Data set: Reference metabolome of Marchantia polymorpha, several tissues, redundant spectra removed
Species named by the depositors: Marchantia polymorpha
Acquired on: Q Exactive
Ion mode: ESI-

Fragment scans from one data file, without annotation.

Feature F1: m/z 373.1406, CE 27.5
strong (>30%): 132.044 134.060 152.071 341.114 373.141
medium (5-30%): 104.049 106.065 108.044 122.060 148.039 176.034 208.061 273.125 297.125
weak (<5%): 80.049 153.074 311.105 342.118

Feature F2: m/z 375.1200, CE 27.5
strong (>30%): 120.044 132.044 313.120
medium (5-30%): 68.997 80.049 150.055 168.066 331.130
weak (<5%): 59.012 104.049 108.044 122.060 133.048 138.055 217.003 265.099 283.109 314.123

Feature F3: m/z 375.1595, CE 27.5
strong (>30%): 128.034 171.077 249.055
medium (5-30%): 59.012 86.023 113.096 120.011 127.086 231.044
weak (<5%): 57.033 74.023 84.044 127.050 153.066 159.084 179.071 215.067 217.003

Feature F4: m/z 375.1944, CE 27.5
strong (>30%): 277.217
medium (5-30%): 59.012 278.220 330.289 331.292
weak (<5%): 75.007 98.905 121.028 122.036 153.055 179.070 191.071 195.064 329.284 360.122

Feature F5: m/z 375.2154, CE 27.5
strong (>30%): 59.012 95.049 278.114 293.212
medium (5-30%): 174.991 179.071 195.139 217.003 223.134 246.123 275.202 315.195 338.123
weak (<5%): 153.055 256.131 279.117 294.217 375.215

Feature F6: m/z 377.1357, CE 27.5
strong (>30%): 162.055 289.156
medium (5-30%): 134.060 214.123 227.082 257.130 283.109 315.135 333.146
weak (<5%): 59.012 61.987 106.065 121.028 133.052 147.031 163.058 255.114 290.161

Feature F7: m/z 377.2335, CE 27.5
strong (>30%): 59.012
weak (<5%): 299.202 341.111

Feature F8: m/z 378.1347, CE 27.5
strong (>30%): 212.108
medium (5-30%): 67.017 106.041 109.028 224.108
weak (<5%): 106.065 108.020 138.031 184.113 212.026 213.111 290.155

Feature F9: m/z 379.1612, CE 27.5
strong (>30%): 57.033 59.012 99.044 101.023 235.118
medium (5-30%): 71.012 73.028 85.028 113.023 125.023 161.044 335.082 379.160
weak (<5%): 55.018 83.013 143.034 205.036 277.130

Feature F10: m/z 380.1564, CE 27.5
strong (>30%): 146.081 380.156
medium (5-30%): 59.012 71.012 71.049 89.023 101.023 308.135
weak (<5%): 61.987 73.028 85.028 88.039 99.044 113.023 119.034 128.070 161.045 362.146

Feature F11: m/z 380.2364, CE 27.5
strong (>30%): 59.012 217.003
medium (5-30%): 68.917 70.891 74.900 82.912 114.930 239.156 314.049 319.914 341.263 355.918 377.996

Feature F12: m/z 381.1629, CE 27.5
strong (>30%): 59.012 217.002
medium (5-30%): 79.956 109.142 174.992 201.026 275.150 277.179 295.191
weak (<5%): 89.973

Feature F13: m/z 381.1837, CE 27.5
strong (>30%): 59.012 217.003
medium (5-30%): 61.987 174.992 295.192
weak (<5%): 53.048 97.029 181.180 201.027 277.180 299.729 363.255

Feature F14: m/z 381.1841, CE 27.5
strong (>30%): 59.012 217.002
medium (5-30%): 61.987 123.132 141.085 174.992 288.998
weak (<5%): 50.992

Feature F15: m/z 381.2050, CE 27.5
strong (>30%): 299.202
medium (5-30%): 300.203 381.205
weak (<5%): 59.012 217.003

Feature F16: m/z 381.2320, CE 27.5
strong (>30%): 96.959 381.232
medium (5-30%): 79.956
weak (<5%): 59.012 80.964 94.979 95.951 96.984 122.974 126.880 239.075 253.091 283.264

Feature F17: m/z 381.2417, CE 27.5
strong (>30%): 59.012 217.002
medium (5-30%): 76.919 174.992 187.156 253.841 255.918 299.203 304.036

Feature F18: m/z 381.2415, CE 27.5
strong (>30%): 59.012 217.003
medium (5-30%): 174.992 299.202
weak (<5%): 141.819

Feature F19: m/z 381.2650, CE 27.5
strong (>30%): 181.123 199.133
medium (5-30%): 165.128 179.107 363.255 381.264
weak (<5%): 58.028 59.012 151.111 153.127 163.112 170.057 182.126 195.102 197.118 200.136 215.128 217.002

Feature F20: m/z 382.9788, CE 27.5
strong (>30%): 126.904
medium (5-30%): 150.031 182.021 256.074 339.254 382.979
weak (<5%): 59.012 71.012 83.049 111.080 126.866 165.018 211.076 255.066 255.160 256.100 323.098

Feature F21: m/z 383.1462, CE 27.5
strong (>30%): 59.012 71.012 89.023 116.049 203.082
medium (5-30%): 72.008 74.023 85.028 101.023 113.023 119.034 142.065 143.034 159.092 161.045 179.055
weak (<5%): 131.033 149.045

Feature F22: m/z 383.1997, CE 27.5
strong (>30%): 59.012
medium (5-30%): 71.012 85.028 89.023 101.023 113.023 119.034 161.045 290.206 323.098 341.109
weak (<5%): 73.028 74.022 90.915 91.063 179.843 235.796 294.255

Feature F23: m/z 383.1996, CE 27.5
strong (>30%): 59.012 79.066 158.959 322.694 327.811
medium (5-30%): 69.901

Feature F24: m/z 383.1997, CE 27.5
strong (>30%): 59.012 87.044 325.184
medium (5-30%): 61.987 71.012 73.028 89.023 101.023 113.024 149.132 163.148 183.011 259.205 285.221 303.232 309.175 323.098 347.220

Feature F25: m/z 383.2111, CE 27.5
strong (>30%): 94.979 383.211
medium (5-30%): 59.012 79.956 102.055 128.034
weak (<5%): 71.012 73.028 80.964 89.023 96.959 101.023 113.023 255.161 323.097 339.099 341.107 365.200

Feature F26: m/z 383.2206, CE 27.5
strong (>30%): 59.012 301.218
medium (5-30%): 71.012 113.024 257.229 301.250 323.099 325.186 383.222
weak (<5%): 56.969 83.988 161.044 341.113

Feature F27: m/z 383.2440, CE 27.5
strong (>30%): 59.012
weak (<5%): 347.259

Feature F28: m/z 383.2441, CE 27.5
strong (>30%): 59.012

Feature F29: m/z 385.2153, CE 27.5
strong (>30%): 59.012 183.011 311.169
medium (5-30%): 63.028 71.013 95.003 107.916 308.014 311.102 367.838

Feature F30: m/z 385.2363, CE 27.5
strong (>30%): 303.233
medium (5-30%): 59.012 259.243 304.236 385.237
weak (<5%): 205.195

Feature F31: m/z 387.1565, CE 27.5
strong (>30%): 134.060 152.071 190.050 222.077 387.157
medium (5-30%): 59.013 106.065 131.036 132.044 158.024 162.055
weak (<5%): 122.060 128.034 130.028 146.060 148.039 176.034 355.131

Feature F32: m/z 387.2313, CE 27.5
strong (>30%): 59.012 141.016 232.983
medium (5-30%): 61.987 144.153 229.245

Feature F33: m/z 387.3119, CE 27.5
strong (>30%): 59.012
weak (<5%): 141.016 184.016 255.234

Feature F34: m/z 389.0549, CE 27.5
strong (>30%): 96.959
weak (<5%): 59.012 61.987 78.957 79.956 81.033 83.049 96.933 125.059 162.056 345.066

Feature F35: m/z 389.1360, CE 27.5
strong (>30%): 108.044 132.044 138.055 168.066 208.061 357.110 389.138
medium (5-30%): 59.012 80.049 104.049 110.060 120.044 148.039 150.055 176.034 313.120 327.099 371.125

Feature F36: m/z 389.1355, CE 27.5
strong (>30%): 120.044 132.044 168.066 357.109 389.136
medium (5-30%): 104.049 108.044 138.055 148.039 150.055 176.034 208.061 289.119 313.120 358.112
weak (<5%): 265.098 283.109 327.099

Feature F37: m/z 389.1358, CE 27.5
strong (>30%): 120.044 132.044 168.066 357.109
medium (5-30%): 104.049 108.044 138.055 148.039 150.055 176.034 208.061 289.119 313.120 358.114 389.136
weak (<5%): 121.028 209.045 265.098

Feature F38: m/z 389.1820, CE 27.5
strong (>30%): 59.012 89.023
medium (5-30%): 71.012 101.023 113.023 119.034 120.044 132.044 179.055 357.110
weak (<5%): 85.028 87.008 143.034 148.039 149.045 161.045 168.066 257.130

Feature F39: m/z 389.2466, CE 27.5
strong (>30%): 59.012
weak (<5%): 96.937 102.902 113.890 122.037 247.104 311.202 341.927 345.281 354.271

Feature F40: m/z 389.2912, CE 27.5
strong (>30%): 59.012

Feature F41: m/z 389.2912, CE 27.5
strong (>30%): 59.012

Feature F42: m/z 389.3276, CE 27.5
strong (>30%): 59.012
weak (<5%): 309.281

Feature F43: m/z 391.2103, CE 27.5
strong (>30%): 273.147
medium (5-30%): 59.012 205.159 251.165 255.137 291.145 309.207
weak (<5%): 69.033 195.138 203.144 207.175 215.105 217.120 223.170 233.154 274.151 279.122 333.156

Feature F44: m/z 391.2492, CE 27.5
strong (>30%): 59.012

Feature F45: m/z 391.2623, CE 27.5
strong (>30%): 59.012
weak (<5%): 60.016 95.017 139.147

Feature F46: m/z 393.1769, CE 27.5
strong (>30%): 57.033 59.012 99.044 101.023 249.134
medium (5-30%): 71.013 83.013 85.028 113.023 125.023 285.042 393.179
weak (<5%): 101.029 161.045

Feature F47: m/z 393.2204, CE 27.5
strong (>30%): 59.012 311.166
medium (5-30%): 61.987 62.036 76.039 158.894 186.951 248.813 298.849

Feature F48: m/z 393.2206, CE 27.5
strong (>30%): 59.012
medium (5-30%): 59.341 59.602 63.263 64.118 64.269 74.182 77.492 129.797 163.182 193.296 225.689 233.001

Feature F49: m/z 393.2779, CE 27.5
strong (>30%): 59.012 229.757 257.219
medium (5-30%): 76.015

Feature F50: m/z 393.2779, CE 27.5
strong (>30%): 59.012 68.072 130.939 220.830

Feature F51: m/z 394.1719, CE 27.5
strong (>30%): 160.097 394.172
medium (5-30%): 59.012 71.012 85.064 88.039 89.023 101.023 322.151
weak (<5%): 83.012 85.028 95.012 113.023 113.059 116.034 119.034 142.087 376.161

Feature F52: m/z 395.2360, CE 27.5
strong (>30%): 50.034 93.992 141.138 169.023 238.127

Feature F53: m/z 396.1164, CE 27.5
strong (>30%): 99.924 118.898 396.117
medium (5-30%): 115.919 116.927 134.893 135.901 277.218 360.140
weak (<5%): 96.959 100.932 119.899 119.906 150.889 184.217 271.740 278.220 339.201

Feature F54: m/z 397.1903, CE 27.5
strong (>30%): 94.979 397.190
medium (5-30%): 79.956
weak (<5%): 59.012 80.964 95.003 95.900 102.055 128.034 217.002 263.038 299.223 301.202 361.185 363.734 379.180

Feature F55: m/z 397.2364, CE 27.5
strong (>30%): 59.012 61.987 217.003
medium (5-30%): 62.928 121.029

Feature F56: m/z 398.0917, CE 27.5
strong (>30%): 96.959
medium (5-30%): 271.065 300.124 308.062 313.076 338.073 340.086 350.071 368.082 398.093
weak (<5%): 59.012 79.956 116.049 270.113 290.058 298.076 326.072 356.080

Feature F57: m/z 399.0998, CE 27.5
strong (>30%): 78.958 96.968 399.100
medium (5-30%): 357.089
weak (<5%): 61.987 74.990 78.937 323.100

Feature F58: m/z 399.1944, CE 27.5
strong (>30%): 301.217
medium (5-30%): 59.012 75.007 257.228 302.221 339.200
weak (<5%): 98.905 151.846 163.976 183.012 203.180 334.865 339.706 352.022 380.326

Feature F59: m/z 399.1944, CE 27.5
strong (>30%): 59.012 75.007 116.049 231.065 249.223 270.114 272.716 374.959
medium (5-30%): 57.071 61.987

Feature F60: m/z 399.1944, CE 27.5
strong (>30%): 59.012
medium (5-30%): 51.347 52.592 53.674 68.952 72.127 128.178 182.157
